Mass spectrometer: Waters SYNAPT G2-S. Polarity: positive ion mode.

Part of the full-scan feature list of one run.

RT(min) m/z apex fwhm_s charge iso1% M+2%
8.28 158.978 1.1e2 14 - - -
8.28 269.918 9.8e1 12 - - -
8.28 226.923 9.1e1 10 - - -
8.28 245.077 8.3e1 6 - - -
8.29 171.977 1.3e2 22 - - -
8.29 135.942 1.2e2 10 - - -
8.29 209.927 1.2e2 13 - - -
8.29 230.930 1.2e2 14 - - -
8.29 116.931 1.1e2 11 - - -
8.29 167.018 9.7e1 5 - - -
8.31 112.968 1.1e2 9 - - -
8.31 266.885 1.0e2 11 - - -
8.31 172.921 1.0e2 9 - - -
8.33 171.099 2.3e2 17 - - -
8.33 205.157 1.8e2 10 - - -
8.33 163.113 1.8e2 7 - - -
8.33 169.088 1.5e2 12 - - -
8.33 221.154 1.4e2 7 - - -
8.33 233.073 1.4e2 18 - - -
8.33 277.077 1.3e2 10 - - -
8.33 147.080 1.1e2 12 - - -
8.33 157.101 1.0e2 10 - - -
8.34 191.085 1.7e2 40 - - -
8.34 137.003 1.5e2 7 - - -
8.34 208.917 1.0e2 5 - - -
8.34 258.887 1.0e2 11 - - -
8.34 179.912 9.5e1 12 - - -
8.34 262.917 8.0e1 7 - - -
8.36 212.934 1.6e2 17 - - -
8.36 186.925 1.5e2 9 - - -
8.36 114.948 1.4e2 31 - - -
8.36 194.908 1.3e2 18 - - -
8.36 157.974 1.3e2 11 - - -
8.36 194.940 1.2e2 17 - - -
8.36 188.936 1.2e2 31 - - -
8.36 184.993 8.6e1 6 - - -
8.38 254.868 1.7e2 33 - - -
8.38 176.915 1.3e2 13 - - -
8.38 262.860 1.2e2 12 - - -
8.38 114.091 9.4e1 7 - - -
8.38 115.964 8.5e1 17 - - -
8.38 276.894 7.6e1 9 - - -
8.41 116.964 1.8e2 17 - - -
8.41 102.948 1.7e2 7 - - -
8.41 136.990 1.6e2 6 - - -
8.41 224.066 1.4e2 7 - - -
8.41 269.227 1.3e2 13 - - -
8.41 122.973 1.1e2 10 - - -
8.41 146.997 1.0e2 11 - - -
8.41 186.186 9.9e1 9 - - -
8.41 243.210 9.6e1 7 - - -
8.42 187.148 1.8e2 9 - - -
8.42 203.143 1.1e2 7 - - -
8.42 207.034 1.0e2 10 - - -
8.44 211.939 2.2e2 13 - - -
8.44 193.940 1.7e2 17 - - -
8.44 208.957 1.3e2 38 - - -
8.44 146.905 1.3e2 49 - - -
8.44 257.875 1.2e2 14 - - -
8.44 144.867 1.2e2 13 - - -
8.44 164.916 1.2e2 34 - - -
8.44 258.882 1.1e2 12 - - -
8.44 220.905 1.1e2 19 - - -
8.44 179.126 7.5e1 7 - - -
8.46 176.984 1.7e2 28 - - -
8.46 140.966 1.7e2 13 - - -
8.46 213.887 1.3e2 12 - - -
8.46 290.854 1.1e2 11 - - -
8.46 185.894 8.9e1 9 - - -
8.47 111.969 1.9e2 17 - - -
8.47 201.865 1.7e2 7 - - -
8.47 117.946 1.6e2 21 - - -
8.47 430.242 1.1e2 12 - - -
8.47 190.963 1.1e2 11 - - -
8.47 210.112 8.7e1 10 - - -
8.47 152.930 8.5e1 12 - - -
8.47 176.974 7.9e1 12 - - -
8.49 234.951 2.0e2 28 - - -
8.49 174.933 1.3e2 24 - - -
8.49 111.023 1.2e2 11 - - -
8.49 180.889 1.1e2 11 - - -
8.51 209.012 1.9e2 10 - - -
8.51 186.185 1.5e2 13 - - -
8.51 266.151 1.4e2 15 - - -
8.53 145.990 1.4e2 19 - - -
8.53 213.887 1.2e2 15 - - -
8.53 259.892 1.2e2 14 - - -
8.53 132.979 1.2e2 17 - - -
8.53 203.086 1.1e2 7 - - -
8.53 203.106 9.3e1 8 - - -
8.53 172.169 7.8e1 8 - - -
8.53 267.209 7.4e1 13 - - -
8.55 212.964 2.0e2 23 - - -
8.55 210.972 1.9e2 22 - - -
8.55 164.968 1.7e2 25 - - -
8.55 256.899 1.2e2 17 - - -
8.55 192.911 1.2e2 18 - - -
8.55 252.876 9.8e1 22 - - -
8.55 230.930 9.7e1 5 - - -
8.57 190.995 2.2e2 27 - - -
